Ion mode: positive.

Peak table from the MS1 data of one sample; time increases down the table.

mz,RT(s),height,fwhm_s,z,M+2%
111.022,203,2.8e1,13,-,-
743.189,204,3.4e1,5,-,-
115.072,204,1.0e1,5,-,-
112.960,204,1.4e1,3,-,-
141.966,206,3.9e1,4,-,-
728.240,207,2.0e1,3,-,-
128.957,208,4.7e1,11,-,-
149.039,208,4.1e0,8,-,-
117.944,209,7.1e0,5,-,-
583.145,210,2.7e1,6,-,-
113.967,210,5.9e1,32,-,-
130.971,211,5.3e1,12,-,-
179.049,211,7.1e0,4,-,-
111.985,212,1.4e1,17,-,-
114.077,212,1.4e1,5,-,-
117.093,213,9.6e1,2,-,-
334.039,213,9.0e1,3,-,-
163.103,213,7.4e1,3,-,-
100.511,213,8.1e0,6,-,-
262.149,213,8.1e0,5,-,-
543.191,214,7.6e0,4,-,-
111.027,215,2.6e1,6,-,-
600.137,215,2.2e1,4,-,-
489.111,215,8.2e0,6,-,-
1215.214,216,1.2e2,3,-,-
437.184,216,1.1e2,9,-,-
614.152,216,6.7e1,4,-,-
571.153,216,1.1e1,3,-,-
1214.228,216,1.0e2,3,-,-
603.138,217,1.0e2,3,-,-
608.616,217,5.2e1,3,-,-
130.163,217,3.4e1,3,-,-
102.093,218,1.0e1,10,-,-
457.113,218,5.2e1,3,-,-
113.966,219,4.3e1,6,-,-
178.060,219,2.7e1,4,-,-
113.970,220,5.4e1,7,-,-
452.164,220,5.2e1,4,-,-
431.236,220,7.3e0,5,-,-
191.149,221,5.6e1,3,-,-
128.958,221,4.3e1,6,-,-
141.959,221,2.8e1,7,-,-
481.120,221,1.8e1,4,-,-
139.026,221,1.1e1,5,-,-
280.092,221,3.0e1,4,-,-
100.504,221,9.1e0,6,-,-
158.008,222,9.1e0,7,-,-
115.971,222,1.4e1,4,-,-
653.124,222,8.1e0,4,-,-
111.020,223,3.0e1,6,-,-
186.959,223,2.9e1,7,-,-
580.857,223,5.5e0,5,-,-
634.074,224,1.2e1,3,-,-
113.965,224,5.5e1,5,-,-
158.967,225,8.1e1,19,-,-
110.021,225,1.4e1,3,-,-
259.111,225,1.9e1,7,-,-
338.557,227,3.0e1,4,-,-
607.608,227,7.0e1,4,-,-
1755.304,227,1.5e1,5,-,-
1794.267,228,6.6e1,4,-,-
584.345,228,5.9e1,5,-,-
608.120,228,9.7e1,6,-,-
583.851,228,9.0e1,3,1,-
581.719,228,6.4e1,4,-,-
1213.178,228,2.3e1,5,-,-
635.089,229,6.5e1,5,-,-
682.065,229,1.7e1,3,-,-
680.084,230,7.7e1,5,-,-
608.624,230,5.2e1,5,-,-
676.101,230,2.4e1,2,-,-
431.266,230,2.4e1,3,-,-
634.074,231,8.8e1,5,-,-
1216.227,231,5.9e1,2,-,-
422.166,232,7.5e1,3,-,-
988.300,232,1.6e1,5,-,-
158.960,232,3.9e1,4,-,-
186.953,232,1.3e1,4,-,-
565.718,233,3.8e1,3,-,-
463.183,234,7.2e1,5,-,-
115.961,234,6.1e0,5,-,-
177.059,234,1.4e1,4,-,-
667.109,235,5.1e1,4,-,-
1223.332,235,1.1e2,2,-,-
724.104,235,1.8e1,5,-,-
619.234,235,1.5e1,3,-,-
151.108,236,1.6e1,4,-,-
291.177,238,8.3e1,3,-,-
728.205,238,1.0e2,4,-,-
158.969,238,8.7e1,8,-,-
193.159,239,2.8e1,3,-,-
334.143,239,1.7e1,3,-,-
557.239,239,4.7e1,3,-,-
113.965,239,4.6e1,5,-,-
563.167,240,1.6e1,3,-,-
113.969,240,4.2e1,6,-,-
434.242,240,7.1e0,4,-,-
207.143,241,5.8e1,3,-,-
128.952,241,4.1e1,6,-,-
114.075,241,1.3e1,6,-,-
452.231,242,7.2e1,3,-,-
1181.255,243,1.2e1,4,-,-
1184.266,243,7.8e1,3,-,-
1697.378,243,6.1e1,3,-,-
571.665,243,2.4e1,3,-,-
565.717,244,1.0e2,3,-,-
728.242,245,6.6e1,3,-,-
568.995,245,6.3e1,4,-,-
437.989,245,7.0e1,3,-,-
141.968,246,2.1e1,2,-,-
566.851,246,4.7e1,2,-,-
841.114,247,1.8e1,3,-,-
939.271,248,7.1e0,6,-,-
1182.252,249,1.1e2,6,-,-
597.166,250,8.1e1,3,-,-
1152.328,250,5.3e1,4,-,-
1151.291,250,9.0e1,4,-,-
1184.236,250,5.9e1,4,1,-
619.072,250,5.4e1,10,-,-
584.125,250,2.4e1,5,-,-
867.280,251,2.5e1,3,-,-
627.138,251,1.2e1,8,-,-
607.142,251,6.1e0,4,-,-
564.194,251,1.9e1,3,-,-
159.104,252,8.7e1,5,-,-
158.963,252,6.2e1,4,-,-
128.953,252,3.9e1,5,-,-
1181.331,253,1.7e1,3,-,-
643.136,253,1.3e1,5,-,-
634.224,253,5.3e1,4,-,-
177.058,253,3.5e1,3,-,-
655.195,254,1.2e2,3,-,-
237.196,254,8.7e1,3,-,-
758.208,254,3.4e1,4,-,-
158.967,255,7.3e1,4,-,-
111.020,255,3.0e1,11,-,-
111.991,255,1.8e1,4,-,-
115.967,255,1.4e1,10,-,-
623.151,255,1.0e1,6,-,-
111.983,256,1.6e1,6,-,-
129.131,256,1.3e1,5,-,-
552.326,257,1.1e2,2,-,-
1837.309,257,8.2e1,2,-,-
651.101,257,6.0e1,2,-,-
130.972,258,3.9e1,7,-,-
435.233,258,3.4e1,4,-,-
918.377,258,2.6e1,3,-,-
611.172,259,1.1e2,4,-,-
209.084,259,2.1e1,3,-,-
113.965,260,4.5e1,7,-,-
158.967,260,8.8e1,3,-,-
332.210,261,1.2e1,4,-,-
449.109,261,2.3e1,3,-,-
656.273,261,1.3e1,3,-,-
111.025,262,3.2e1,4,-,-
779.195,262,4.6e1,3,-,-
771.216,263,9.7e1,3,-,-
650.230,263,1.4e1,4,-,-
623.122,264,6.2e1,4,-,-
841.145,264,6.2e1,4,-,-
1412.389,265,1.2e2,3,-,-
1573.392,265,8.5e1,4,-,-
540.222,265,3.0e1,3,-,-
632.073,265,1.2e1,4,-,-
1302.276,265,1.2e2,2,1,-
464.131,265,1.1e2,4,-,-
1304.256,266,5.0e1,3,-,-
657.171,266,3.0e1,4,-,-
235.173,266,2.6e1,4,-,-
768.102,266,2.5e1,3,-,-
468.232,267,7.7e1,4,-,-
111.021,268,3.6e1,5,-,-
127.045,268,1.0e1,4,-,-
158.965,269,8.6e1,4,-,-
577.164,269,7.5e1,4,-,-
611.165,270,9.2e1,13,-,-
141.961,270,3.4e1,6,-,-
611.173,270,1.2e2,7,-,-
186.964,270,3.0e1,4,-,-
211.100,270,1.5e1,4,-,-
593.155,271,1.1e2,5,-,-
1366.287,271,9.2e1,4,-,-
687.084,271,2.1e1,3,-,-
699.146,272,7.2e1,4,-,-
667.114,272,2.0e1,5,-,-
113.969,273,4.5e1,10,-,-
701.124,273,3.4e1,4,-,-
128.955,274,4.8e1,12,-,-
143.121,274,2.8e1,3,-,-
819.208,275,6.3e1,4,-,-
100.507,276,1.4e1,4,-,-
158.969,276,8.8e1,7,-,-
110.022,277,1.6e1,4,-,-
171.990,277,1.3e1,3,-,-
625.183,278,9.9e1,4,-,-
233.085,278,3.6e1,5,-,-
680.139,278,1.0e1,3,-,-
323.133,279,5.5e1,3,-,-
437.997,279,1.0e1,3,-,-
111.023,279,3.6e1,11,-,-
723.097,279,2.9e1,4,-,-
137.064,279,2.7e1,4,-,-
539.232,280,2.4e1,4,-,-
165.059,281,2.9e1,3,-,-
582.221,281,2.1e1,4,-,-
607.165,281,1.4e1,6,-,-
821.280,282,2.8e1,5,-,-
579.181,283,3.8e1,3,-,-
897.230,284,9.9e1,2,-,-
963.289,284,2.0e1,5,-,-
736.419,284,1.7e1,6,-,-
544.063,284,4.8e1,3,-,-
909.254,285,6.4e0,4,-,-
596.179,285,6.0e1,4,-,-
478.115,286,3.3e1,4,-,-
581.165,286,1.4e1,5,-,-
235.182,286,9.1e0,4,-,-
128.951,286,4.9e1,14,-,-
186.963,287,3.6e1,4,-,-
411.196,288,3.2e1,4,-,-
579.183,288,1.8e1,4,-,-
725.210,288,9.3e0,3,-,-
112.030,288,8.9e0,6,-,-
110.018,289,1.4e1,4,-,-
111.020,289,4.7e1,16,-,-
113.968,290,4.1e1,6,-,-
115.964,290,1.1e1,6,-,-
177.060,291,1.1e2,4,-,-
624.289,291,1.1e2,8,-,-
1573.387,291,6.4e1,3,-,-
669.151,291,1.0e1,3,-,-
1572.409,292,1.2e2,3,-,-
1625.310,292,7.0e1,4,-,-
165.058,292,1.4e1,4,-,-
729.382,292,8.1e0,3,-,-
1565.333,292,3.2e1,3,-,-
1542.409,293,1.2e2,3,-,-
1594.314,293,8.2e1,2,-,-
1596.292,293,4.4e1,3,-,-
648.090,293,5.0e1,4,-,-
786.201,293,3.4e1,3,-,-
1598.304,293,1.5e1,3,-,-
128.957,295,5.5e1,5,-,-
111.980,295,1.6e1,3,-,-
314.282,296,6.9e1,4,-,-
111.022,296,4.3e1,4,-,-
114.967,297,9.7e0,7,-,-
111.984,297,2.3e1,5,-,-
845.196,298,7.6e1,4,-,-
112.020,298,1.7e1,8,-,-
991.289,300,7.9e1,3,1,-
130.973,300,5.7e1,10,-,-
993.237,300,1.4e1,3,-,-
671.208,300,1.0e2,5,-,-
624.283,300,9.5e1,5,-,-
113.964,300,5.8e1,21,-,-
1137.640,300,3.1e1,3,-,-
339.093,300,1.5e1,6,-,-
128.954,301,5.6e1,5,-,-
534.218,301,5.2e1,4,-,-
677.171,301,1.9e1,4,-,-
110.015,301,1.5e1,6,-,-
661.177,302,4.4e1,4,-,-
493.128,302,3.9e1,5,-,-
735.141,302,1.2e1,3,-,-
540.248,303,3.6e1,3,-,-
831.215,304,4.5e1,3,1,-
788.230,305,1.4e1,5,-,-
141.967,305,4.8e1,5,-,-
554.257,306,1.7e1,3,-,-
127.043,306,3.6e1,3,-,-
743.217,307,5.8e1,2,-,-
755.170,307,3.5e1,4,-,-
186.960,307,2.8e1,4,-,-
191.149,308,1.1e2,2,-,-
594.289,308,7.1e1,5,-,-
111.022,308,4.6e1,5,-,-
794.192,308,1.1e1,4,-,-
128.957,311,5.4e1,5,-,-
655.206,311,5.0e1,6,-,-
770.226,311,1.3e1,4,-,-
609.176,311,3.0e1,4,-,-
535.115,311,2.1e1,2,-,-
110.022,311,1.1e1,4,-,-
655.176,312,4.2e1,4,-,-
128.955,313,5.7e1,6,-,-
141.962,313,3.9e1,6,-,-
354.089,314,9.0e1,3,-,-
113.969,315,4.9e1,6,-,-
891.198,315,1.1e2,4,-,-
907.275,315,2.1e1,3,-,-
496.136,317,1.1e2,4,-,-
1351.324,317,1.1e2,3,1,-
588.086,317,7.1e1,6,-,-
523.261,317,4.0e1,5,-,-
863.237,317,2.1e1,4,-,-
1530.278,317,8.8e1,4,-,-
494.759,317,6.3e1,2,-,-
757.214,318,1.1e2,3,-,-
1531.255,318,6.5e1,3,-,-
508.123,318,2.4e1,3,-,-
526.146,318,2.0e1,6,-,-
301.078,319,5.5e1,5,-,-
1008.186,319,5.4e1,4,-,-
509.139,319,3.3e1,5,-,-
877.220,321,3.4e1,5,-,-
787.200,321,1.8e1,4,-,-
112.020,322,2.3e1,5,-,-
867.301,323,2.1e1,5,-,-
114.075,323,1.1e1,4,-,-
1081.247,325,6.1e0,4,-,-
741.398,326,5.1e0,2,-,-
155.004,327,1.2e1,6,-,-
695.166,327,1.0e1,3,-,-
130.972,328,5.9e1,5,-,-
111.021,328,5.6e1,23,-,-
128.954,328,5.4e1,10,-,-
685.191,328,4.7e1,6,-,-
130.969,329,6.8e1,28,-,-
509.138,329,3.1e1,6,-,-
744.230,329,8.1e1,5,-,-
100.508,330,1.2e1,4,-,-
745.219,330,7.4e1,5,-,-
401.163,330,3.5e1,5,-,-
331.090,331,6.8e1,4,-,-
113.968,331,6.2e1,11,-,-
712.214,331,2.9e1,5,-,-
112.014,331,2.6e1,5,-,-
171.996,331,1.5e1,5,-,-
515.155,331,1.2e2,4,-,-
771.219,331,1.1e2,6,-,-
714.201,331,8.9e1,4,-,-
141.966,331,3.9e1,2,-,-
773.247,332,3.8e1,3,-,-
754.271,332,7.1e1,4,-,-
128.957,332,6.2e1,22,-,-
130.972,332,5.5e1,5,-,-
169.979,333,1.7e1,4,-,-
114.972,333,1.7e1,4,-,-
799.228,333,1.4e1,4,-,-
433.245,335,8.7e1,3,-,-
186.959,335,3.0e1,3,-,-
112.017,335,2.7e1,4,-,-
596.301,335,2.6e1,6,-,-
511.207,336,1.2e1,5,-,-
111.019,337,5.1e1,9,-,-
186.961,337,3.6e1,4,-,-
117.959,338,9.2e0,3,-,-
611.195,338,9.1e0,4,-,-
829.263,338,2.3e1,5,-,-
950.316,338,1.1e1,4,-,-
707.241,339,1.4e1,5,-,-
149.959,339,1.2e1,7,-,-
115.971,340,2.2e1,3,-,-
967.312,341,1.5e1,5,-,-
141.963,342,4.2e1,5,-,-
671.186,342,3.4e1,4,-,-
741.216,342,1.2e2,5,-,-
859.203,342,4.9e1,3,-,-
677.213,342,1.2e1,4,-,-
493.142,343,7.4e1,4,-,-
537.224,343,2.9e1,4,-,-
110.020,343,1.7e1,5,-,-
213.151,346,1.1e2,4,-,-
100.505,346,1.9e1,5,-,-
149.964,346,1.5e1,4,-,-
186.965,347,4.3e1,5,-,-
549.121,347,2.5e1,5,-,-
1124.744,347,1.9e1,4,-,-
177.057,348,1.3e1,4,-,-
130.968,349,5.6e1,4,-,-
984.746,350,2.0e1,3,-,-
113.966,350,7.7e1,40,-,-
1318.271,350,2.3e1,3,-,-
227.036,351,3.4e1,4,-,-
984.328,351,1.8e1,6,-,-
1127.412,352,1.5e1,3,-,-
111.982,352,2.3e1,4,-,-
237.964,354,5.7e1,4,-,-
1476.950,354,2.8e1,7,-,-
139.039,354,5.7e1,4,-,-
689.216,354,5.7e1,2,-,-
250.993,355,1.4e1,3,-,-
659.209,355,2.1e1,6,-,-
687.195,358,7.9e1,5,-,-
745.212,358,6.4e1,4,-,-
186.967,359,4.7e1,6,-,-
193.125,359,2.4e1,5,-,-
211.135,360,1.1e2,5,-,-
112.017,362,3.0e1,9,-,-
1475.821,362,2.0e1,4,-,-
700.227,362,3.0e1,3,-,-
469.113,363,7.4e1,5,-,-
807.331,363,3.5e1,5,-,-
1464.324,363,1.8e1,3,-,-
110.012,363,1.1e1,3,-,-
659.213,364,9.8e1,4,-,-
130.972,364,7.5e1,13,-,-
154.989,364,1.9e1,3,-,-
659.197,364,7.3e1,5,-,-
